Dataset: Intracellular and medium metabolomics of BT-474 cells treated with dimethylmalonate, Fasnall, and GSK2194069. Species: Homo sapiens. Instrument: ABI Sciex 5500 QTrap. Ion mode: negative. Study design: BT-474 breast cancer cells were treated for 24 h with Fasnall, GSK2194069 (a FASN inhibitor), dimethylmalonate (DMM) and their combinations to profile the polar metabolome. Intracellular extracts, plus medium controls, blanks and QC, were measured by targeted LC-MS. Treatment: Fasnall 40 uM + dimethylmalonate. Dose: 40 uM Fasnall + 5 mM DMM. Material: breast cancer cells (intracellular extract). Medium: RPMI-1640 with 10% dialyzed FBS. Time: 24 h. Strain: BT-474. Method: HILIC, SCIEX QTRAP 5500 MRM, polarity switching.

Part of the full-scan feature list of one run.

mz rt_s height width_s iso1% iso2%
78.960 335 5.9e4 6 - -
78.960 343 1.3e4 4 - -
78.960 346 7.6e3 9 - -
78.960 349 4.4e3 7 - -
78.960 355 3.4e3 4 - -
120.012 360 1.6e4 29 - -
88.040 363 6.6e4 29 - -
408.011 365 1.4e3 11 - -
272.900 367 2.1e5 11 - -
78.960 369 3.9e3 5 - -
408.011 369 1.8e3 9 - -
78.960 371 1.0e4 7 - -
408.011 371 7.0e3 7 - -
78.960 371 4.2e3 11 - -
88.040 374 1.6e6 7 - -
408.011 376 1.1e4 8 - -
88.040 377 2.4e6 7 - -
78.960 377 2.5e4 7 - -
408.011 377 1.2e4 10 - -
102.056 381 8.5e6 13 - -
128.035 381 3.4e6 12 - -
88.040 381 2.1e6 7 - -
78.960 381 1.7e4 10 - -
408.011 381 9.6e3 5 - -
78.960 382 1.3e4 5 - -
79.957 387 4.6e6 12 - -
78.960 392 2.8e3 10 - -
88.040 394 1.4e6 10 - -
115.004 394 3.6e5 8 - -
87.009 396 6.5e3 21 - -
120.012 401 1.0e4 9 - -
73.033 408 4.5e5 13 - -
99.009 408 5.5e4 13 - -
408.011 408 1.1e3 11 - -
272.900 422 1.0e3 11 - -
120.012 428 4.0e5 7 - -
74.007 428 1.1e5 9 - -
78.960 428 1.7e3 13 - -
408.011 430 7.7e2 22 - -
120.012 431 2.5e5 5 - -
78.960 431 1.2e3 7 - -
408.011 431 4.2e2 9 - -
71.014 439 1.2e5 10 - -
115.004 441 3.7e5 6 - -
71.014 443 1.5e5 10 - -
120.012 443 2.8e4 8 - -
88.040 443 1.3e4 68 - -
115.004 445 3.8e5 8 - -
426.020 472 5.4e2 6 - -
408.011 474 6.8e2 12 - -
74.007 491 1.4e3 6 - -
115.004 502 1.7e4 7 - -
111.009 534 6.4e5 37 - -
173.009 534 5.6e4 35 - -
131.083 774 4.4e6 22 - -
156.078 774 3.0e5 20 - -
